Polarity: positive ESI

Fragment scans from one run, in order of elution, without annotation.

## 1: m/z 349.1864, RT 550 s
25-100%:
349.1842
0-5%:
178.0799,181.9497,190.8941,231.0611,233.1123,347.1703

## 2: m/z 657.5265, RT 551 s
25-100%:
657.5309
5-25%:
113.0633,117.0902,169.0748,181.1262,258.8130,297.7050,319.2203,333.2479,385.1936,458.3200,591.2805,625.1104,655.4562

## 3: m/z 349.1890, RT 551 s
25-100%:
349.1852
0-5%:
123.1201,207.1533,283.1746,321.2498,347.1660

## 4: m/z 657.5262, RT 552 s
25-100%:
657.5255
5-25%:
95.0843,204.1523,306.8176,321.1383,325.0281,343.2440,345.2470,498.8409,531.3483,643.5184,655.1603,655.5387
0-5%:
275.0861

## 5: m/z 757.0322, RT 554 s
25-100%:
757.0314
5-25%:
81.0308,121.0629,241.2487,251.2325,311.1377,343.1921,357.3426,359.0539,555.8755,590.4483,753.7767,753.9843,754.0494

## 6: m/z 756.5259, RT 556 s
25-100%:
756.5251
5-25%:
175.1360,217.1063,251.1229,272.2148,301.0024,322.9809,331.2393,467.3496,726.2198,753.3679,754.0413,754.2740,754.5370

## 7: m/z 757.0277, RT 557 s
25-100%:
757.0323
5-25%:
181.0853,195.1463,217.1024,255.1821,283.7139,293.1904,320.2386,425.0428,674.9901,712.9793,753.5001,753.9977,754.5614

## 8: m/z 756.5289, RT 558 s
25-100%:
756.5289
5-25%:
101.1037,155.0836,175.1349,196.1049,239.9186,321.2495,431.3298,539.6011,688.1183,711.0985,752.9984,753.1781,753.5254

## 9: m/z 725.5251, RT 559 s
25-100%:
85.1005,90.9774,190.9030,288.7437,295.2631,326.2190,357.1925,437.1189,515.3703,664.1530,686.4358,706.2559,722.2096,723.4846

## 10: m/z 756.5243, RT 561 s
25-100%:
753.5080,756.5327
5-25%:
108.0851,175.1326,233.1720,271.8837,300.2023,335.9874,429.7883,450.1720,726.8243,735.8261,753.7654,754.5662

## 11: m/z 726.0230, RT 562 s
25-100%:
722.5010,726.0312
5-25%:
108.0936,252.0604,270.7026,295.1544,311.6871,400.0750,551.3249,559.2547,663.4393,705.4728,723.0519,723.8417

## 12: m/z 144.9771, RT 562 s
25-100%:
121.9660
5-25%:
131.9654

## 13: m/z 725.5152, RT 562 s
25-100%:
108.0879,117.0918,172.0739,184.8991,186.1353,209.0748,270.7164,301.1848,321.1367,403.3051,485.2896,685.4364,723.0671,723.5554

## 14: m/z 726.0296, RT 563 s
25-100%:
726.0312
5-25%:
115.0785,117.0908,185.1147,215.1437,223.1199,224.0884,229.0771,233.1727,289.0552,419.3144,482.3527,663.4246,715.0546

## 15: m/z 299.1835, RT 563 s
25-100%:
299.1821
5-25%:
149.0977,177.1698,184.8854,214.8829,221.1245,257.2549,297.1660
0-5%:
157.0297,253.1805

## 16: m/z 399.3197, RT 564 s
25-100%:
147.0447,160.9536,190.9005,204.8793,229.0028,255.1239,340.4076,358.9682,359.0000,378.0027,397.1816,397.3105,397.3779

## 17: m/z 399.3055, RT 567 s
25-100%:
399.3047
5-25%:
127.1228,190.9029,202.9882,226.1457,295.2630,397.2865
0-5%:
170.1147,184.8867,243.9423,380.2191,396.9434,397.1198

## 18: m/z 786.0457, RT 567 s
25-100%:
786.0494
5-25%:
249.2187,298.8715,302.7089,318.2272,418.7815,452.7267,567.0618,576.3553,592.7385,676.4259,725.8650,782.5620,783.5169

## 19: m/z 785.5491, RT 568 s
25-100%:
783.5765,785.5455
5-25%:
108.0878,214.1510,215.1464,243.1711,259.8468,312.2600,405.3497,427.2846,562.0610,754.5297,782.5622,783.5037

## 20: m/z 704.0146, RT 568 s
25-100%:
117.0925,191.9115,203.0457,206.9149,225.8137,241.2464,309.1797,379.1707,437.2889,624.7413,657.1316,704.0182
5-25%:
545.2779,701.5401

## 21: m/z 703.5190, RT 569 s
25-100%:
703.5161
5-25%:
118.0946,190.8997,198.0830,203.0560,206.8842,223.0994,335.7712,395.2302,439.2802,496.8552,583.0339,686.3949,701.1443

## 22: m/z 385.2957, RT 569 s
25-100%:
385.2905
5-25%:
82.0728,159.0268,187.1340,240.0642,241.1492,252.0382,255.1271,312.1564,324.3310,338.3531,339.3560,383.2779,383.3211

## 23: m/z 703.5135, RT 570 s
25-100%:
703.5088
5-25%:
118.0973,159.1249,175.1402,191.0653,219.0687,229.2571,253.9836,273.1929,277.8440,699.8828,701.4436,701.5986,701.8124

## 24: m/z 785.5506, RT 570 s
25-100%:
785.5488
5-25%:
85.1015,281.1340,301.2099,395.9823,409.7828,570.9363,597.2261,606.4010,762.1070,768.0208,782.0506,783.0784,783.5904

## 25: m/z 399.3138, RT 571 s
25-100%:
399.3104
5-25%:
81.0614,133.9743,184.8859,185.0324,255.1160,265.1151,300.1567,308.9297,333.1699,353.2311,377.9984,384.1830,397.2960

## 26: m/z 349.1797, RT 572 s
25-100%:
349.1848
5-25%:
347.1757
0-5%:
85.0997,90.9750,162.9115,163.1063,191.9047,217.1137,279.1949,282.8811,284.9827,345.1421,347.2647

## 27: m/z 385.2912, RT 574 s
25-100%:
383.2797,385.2934
5-25%:
113.0579,120.8950,135.0773,167.1428,218.0182,239.0879,294.0565,324.3372,338.3430,367.2629,383.2020,383.3366

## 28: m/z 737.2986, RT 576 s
25-100%:
569.3814,570.3919
5-25%:
147.0516,250.1651,253.1384,271.1826,337.1743,398.0697,450.1853,457.2574,571.3952,656.4380,670.4507,734.1513

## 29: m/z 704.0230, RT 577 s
25-100%:
704.0200
5-25%:
151.0745,190.1396,218.1652,227.1209,254.9873,309.1286,364.7755,367.2057,399.2046,448.1254,588.5051,669.5648,702.4595

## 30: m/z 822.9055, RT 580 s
25-100%:
117.0904,356.7191,770.1974,820.5821,820.9188,821.0828,822.9026
5-25%:
173.0753,347.1956,686.5634,763.2153,777.9235,819.4803,820.4905

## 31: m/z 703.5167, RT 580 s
25-100%:
703.5196
5-25%:
179.1039,273.1892,327.1827,349.1812,371.8266,503.3244,570.7036,627.4581,649.5193,663.4724,700.0939,701.4375,701.5520

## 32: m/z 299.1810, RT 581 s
25-100%:
299.1841
5-25%:
107.0840,130.0753,163.1545,169.9890,172.9998,183.1044,217.1197,221.1133,253.1865,279.0300,279.1058,297.1644,297.3390

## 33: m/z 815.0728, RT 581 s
25-100%:
812.5864,815.0751
5-25%:
99.0781,176.1331,186.1201,247.8233,325.2107,389.2480,409.2607,410.7683,553.3645,553.8521,781.5610,811.5919

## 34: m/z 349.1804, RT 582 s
25-100%:
349.1855
0-5%:
82.9479,99.0795,151.1169,167.0802,181.0788,184.8827,266.1866,316.1997,331.0915,333.1643,342.8853,347.1784

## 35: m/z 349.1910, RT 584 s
25-100%:
89.0729,267.1285,291.1583,347.1783,347.2596
5-25%:
135.0012,188.0806,206.8773,219.9633,325.0550,333.2252

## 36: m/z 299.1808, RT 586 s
25-100%:
299.1818
5-25%:
129.9776,133.0873,167.9706,200.0816,231.0573,252.8774,257.0357,257.2697,262.1541,283.2025,297.1349,297.1617

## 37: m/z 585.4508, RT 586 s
25-100%:
585.4480
5-25%:
80.9476,190.9003,248.8598,530.3899,541.9913
0-5%:
80.9348,163.0835,258.1833,388.8955,431.3036,451.1538,525.0186,582.4565

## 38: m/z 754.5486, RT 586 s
25-100%:
754.5540
5-25%:
186.1247,192.8913,416.7733,447.2958,489.1120,544.9017,583.3884,585.4408,747.3089,750.8512,752.3906,752.5367,753.0062

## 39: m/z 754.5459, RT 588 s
25-100%:
585.4525,754.5485
5-25%:
217.0935,225.1557,233.1709,273.2001,285.8528,395.2701,586.4560,587.4636,613.9279,670.4500,717.0726,753.0252

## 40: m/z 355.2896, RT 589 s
25-100%:
117.1046,123.0405,129.0524,135.0662,148.9621,159.0012,160.0784,164.1100,238.9189,259.1026,290.9649,294.1731,353.2792

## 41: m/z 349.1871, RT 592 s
25-100%:
349.1826
5-25%:
236.9336,347.1870
0-5%:
150.1377,164.0399,237.0587,246.0740,271.1436,283.1133,289.1607,293.1779,333.1836,347.0400,347.2179

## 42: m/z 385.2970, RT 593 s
25-100%:
132.9957,135.0039,178.9478,261.1095,295.1372,317.0921,383.0081,383.2765,383.3144,383.4539
5-25%:
216.9177,287.0251,359.2032,380.2498

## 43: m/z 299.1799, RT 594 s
25-100%:
299.1843
5-25%:
129.9876,131.0863,177.1055,184.0887,213.1142,253.1732,256.9095,280.1251

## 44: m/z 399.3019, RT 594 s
25-100%:
399.3064
5-25%:
115.9657,162.9312,179.0638,233.0808,317.9807,359.0028,361.2351,367.9988,369.1847,377.9994,379.0003,387.0007,397.3511

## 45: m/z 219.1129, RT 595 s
25-100%:
217.1057
5-25%:
153.9351,161.9880,200.1068

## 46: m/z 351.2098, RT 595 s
25-100%:
349.1825,351.2131
5-25%:
306.0101
0-5%:
179.0880,235.1293,267.1241

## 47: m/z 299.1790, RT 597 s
25-100%:
299.1816
5-25%:
182.1533,242.9532,278.9813,297.1449

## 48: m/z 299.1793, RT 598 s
25-100%:
299.1830
5-25%:
125.0589,167.9929,226.0716,232.1547,252.8728,253.1728,260.9724,268.2016,282.2547,283.1864
0-5%:
173.0728

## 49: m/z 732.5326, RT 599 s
25-100%:
732.5417
5-25%:
97.0616,175.1293,192.1855,209.0856,254.1712,279.1911,315.9270,483.3305,497.3317,567.0258,661.0479,681.4590,729.8907

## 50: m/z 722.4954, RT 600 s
25-100%:
663.4506,685.4346,686.4407
5-25%:
167.0684,327.0718,383.1516,439.2088,495.2621,496.2744,551.3250,552.3311,607.3884,664.4651,687.4313

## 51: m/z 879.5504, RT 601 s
25-100%:
217.1024
5-25%:
215.0924,217.0745,217.1372,218.1052,822.5659,822.9135,876.2922
0-5%:
100.1153,367.8986,381.2053,399.1823,570.7372,574.5612

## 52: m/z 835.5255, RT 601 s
25-100%:
173.0792
5-25%:
174.0804,755.0670,831.5522,831.8792,832.5776
0-5%:
674.9237,832.2341

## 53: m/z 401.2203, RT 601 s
25-100%:
352.6787,399.3088
5-25%:
116.9723,118.9621,130.9592,147.0113,211.0893,344.6719,353.1808,368.0105,373.6850,378.0056,378.1226,399.2708

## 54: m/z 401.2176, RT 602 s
25-100%:
352.6766,399.3074
5-25%:
115.9641,116.9669,204.9744,215.8407,247.9910,308.9339,319.9740,353.1692,353.6770,377.9913,387.0013,398.2675

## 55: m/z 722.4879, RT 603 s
25-100%:
685.4360
5-25%:
383.1360,495.2659,607.3898,663.4513,664.4619,686.4420,687.4341
0-5%:
608.4039

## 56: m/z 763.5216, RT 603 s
25-100%:
101.0693
5-25%:
83.0868,102.0752,173.1255,497.3455,563.3862,570.7032,608.8681,611.0919,714.1608,763.5313
0-5%:
717.8367,727.9745,757.5176

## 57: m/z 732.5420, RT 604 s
25-100%:
732.5351
5-25%:
97.0557,306.2527,325.7085,337.1969,389.2470,408.3192,506.6805,565.2950,687.4402,688.4691,729.2488,729.7267,730.0571

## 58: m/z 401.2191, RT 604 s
25-100%:
399.3089
5-25%:
150.9620,232.9926,241.0741,278.0786,289.9461,352.6790,353.6747,354.1800,367.9889,377.9951,379.0056,387.0128,399.2191

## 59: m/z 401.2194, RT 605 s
25-100%:
399.3101
5-25%:
115.9625,116.9684,142.9526,235.0192,250.0648,262.0424,286.7233,348.0009,352.6816,353.1771,368.1176,389.6895,401.2147

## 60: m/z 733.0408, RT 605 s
25-100%:
733.0446
5-25%:
274.1041,307.2508,331.1732,356.3147,364.2894,396.9661,423.7578,477.3079,681.1217,688.4384,692.9088,730.4924,731.0689

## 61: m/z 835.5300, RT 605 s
25-100%:
173.0782
5-25%:
174.0820,234.0712,273.0299,325.2161,362.1002,380.2452,489.3119,686.4305,728.4910,755.0651,786.5772,831.8876,832.5743

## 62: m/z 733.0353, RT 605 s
25-100%:
733.0319
5-25%:
115.0769,157.1214,251.0932,263.0124,305.8737,377.2199,502.2634,561.3572,583.4008,661.4503,677.2404,706.1785,729.8424

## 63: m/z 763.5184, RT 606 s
25-100%:
101.0702
5-25%:
98.0681,117.0934,343.1997,383.2549,414.9835,438.2977,493.2369,497.2796,526.3386,583.3913,699.4601,758.7872,761.0714

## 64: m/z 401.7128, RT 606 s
25-100%:
399.3090
5-25%:
149.9823,177.9958,219.1759,240.9978,271.0549,326.9370,347.9953,352.6696,353.6773,354.6888,358.0071,368.0020,378.0018

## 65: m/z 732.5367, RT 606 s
25-100%:
732.5367
5-25%:
687.4487,688.4457,730.5659
0-5%:
99.0903,277.2237,278.1046,280.9873,502.3049,562.9313,610.4520,729.4166,729.5344,730.0573

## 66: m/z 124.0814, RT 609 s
25-100%:
82.9414,83.0600,101.9505,115.9613

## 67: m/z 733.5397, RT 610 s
25-100%:
733.5421
5-25%:
174.0872,180.0592,211.1671,270.2222,277.1896,277.2251,297.1282,385.0325,397.1767,684.9352,728.8083,731.7513,732.0262

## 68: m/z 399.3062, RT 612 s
25-100%:
399.3099
5-25%:
115.9632,145.0205,149.9917,169.0476,203.0579,256.0834,324.8853,342.2187,345.9865,347.9930,376.9964,397.1510,397.2971

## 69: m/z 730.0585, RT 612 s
25-100%:
334.2004,518.0303,539.3223,669.9594,685.4341,686.4405,686.9227,687.4468
5-25%:
175.1370,424.3345,487.3247,706.5789,727.8243,728.1636

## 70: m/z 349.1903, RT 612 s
25-100%:
125.0943,153.9818,280.1274,282.9030,283.1393,294.1413,303.1889,332.1824,333.0325,347.2250

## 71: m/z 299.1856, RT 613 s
25-100%:
299.1834
5-25%:
107.0618,221.0542,253.1714,297.2467

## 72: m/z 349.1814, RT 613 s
25-100%:
349.1861
5-25%:
107.9667,117.9620,181.0522,258.9675,263.1698,268.1683,281.1357,291.1973,323.9638,346.9868,347.1877

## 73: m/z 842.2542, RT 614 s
25-100%:
839.7806,840.1044,842.2432
5-25%:
177.1199,365.1675,370.2504,383.2791,530.8562,584.3911,679.0552,729.0050,816.5554,839.0057,840.5946

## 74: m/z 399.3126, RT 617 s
25-100%:
399.3080
5-25%:
115.9641,117.9533,376.0576,397.2900
0-5%:
88.0382,144.9635,148.9661,212.1074,260.9353,315.9716,368.9858,377.9923,397.1891

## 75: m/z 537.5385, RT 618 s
25-100%:
282.2793,283.2832,299.3084,537.5319
5-25%:
134.9962,179.0652,180.9632,203.0551,219.1348,223.8930,281.2897,284.2901,343.8378,369.0630

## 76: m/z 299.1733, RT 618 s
25-100%:
148.1128,233.8863,253.1737,254.1196,263.0067,282.2573

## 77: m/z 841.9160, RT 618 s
25-100%:
841.9130
5-25%:
173.0790,248.1478,408.3575,438.0672,539.7786,671.0370,679.4535,686.3458,804.7634,834.6063,836.5967,840.1010,840.1686

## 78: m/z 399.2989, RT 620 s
25-100%:
135.0009,184.8875,197.0786,207.1008,230.8982,277.1381,292.9921,329.2034,348.0007,355.9494,366.9966,378.0011,380.9481,397.2998

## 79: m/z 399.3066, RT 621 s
25-100%:
399.3069
5-25%:
177.9962,233.0760,249.9275,287.1270,311.0971,329.9574,357.9897,368.0007,378.0112,378.9978,383.2537,387.0021,396.9849

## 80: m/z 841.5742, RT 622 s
25-100%:
839.2632,839.5941,839.9241,841.5851
5-25%:
161.0156,306.2137,389.2578,415.1584,425.1843,427.2311,473.2779,593.3887,604.4304,622.0182

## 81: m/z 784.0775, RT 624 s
25-100%:
784.0727
5-25%:
217.1045,251.0766,279.9768,299.1689,393.2349,767.5190,772.1171,780.5596,781.1019,781.3405,781.5504,781.6263,781.8644

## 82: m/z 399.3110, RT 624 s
25-100%:
399.3062
5-25%:
133.9757,191.9012,367.9943,378.0011,379.0117,387.0027,397.1859,397.2879,397.3290
0-5%:
80.0249,115.9578,149.9786,397.2490

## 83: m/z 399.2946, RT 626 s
25-100%:
115.9649,118.9637,121.0513,133.9734,149.9789,165.0248,177.0040,229.1405,344.1860,356.9911,378.0067,385.0094,397.2010,397.2892

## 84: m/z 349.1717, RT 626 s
25-100%:
101.0709,142.9782,174.0461,194.9890,214.1519,222.9825,249.0380,253.0397,271.0189,347.1784,347.2211

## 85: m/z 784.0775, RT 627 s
25-100%:
781.5512,784.0710
5-25%:
103.0750,238.9231,299.2425,310.8742,443.2925,559.5082,730.1697,768.2621,781.4332,781.8688,782.0291,782.5312

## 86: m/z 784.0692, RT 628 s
25-100%:
784.0724
5-25%:
217.1070,233.1211,313.1934,331.2203,355.8415,381.7418,577.6802,781.1019,781.5510,781.7778,782.0493,782.2921,782.5362

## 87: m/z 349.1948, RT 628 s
25-100%:
81.0720,110.0493,120.9872,172.9721,191.0340,191.1060,197.9462,246.1255,275.0918,289.0667,304.2309,319.2990,333.1796,347.1765

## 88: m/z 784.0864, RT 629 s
25-100%:
115.0754,124.0893,265.0172,329.0554,340.7198,425.3379,641.4646,781.1732,781.5012,781.9430,782.1042,782.2947,782.3621,782.5481

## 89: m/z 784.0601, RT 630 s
25-100%:
115.1106,117.0880,137.0601,398.9548,583.8972,643.4635,659.5763,780.5325,781.5726,781.7971,781.9048,782.1268,782.2075,782.5383
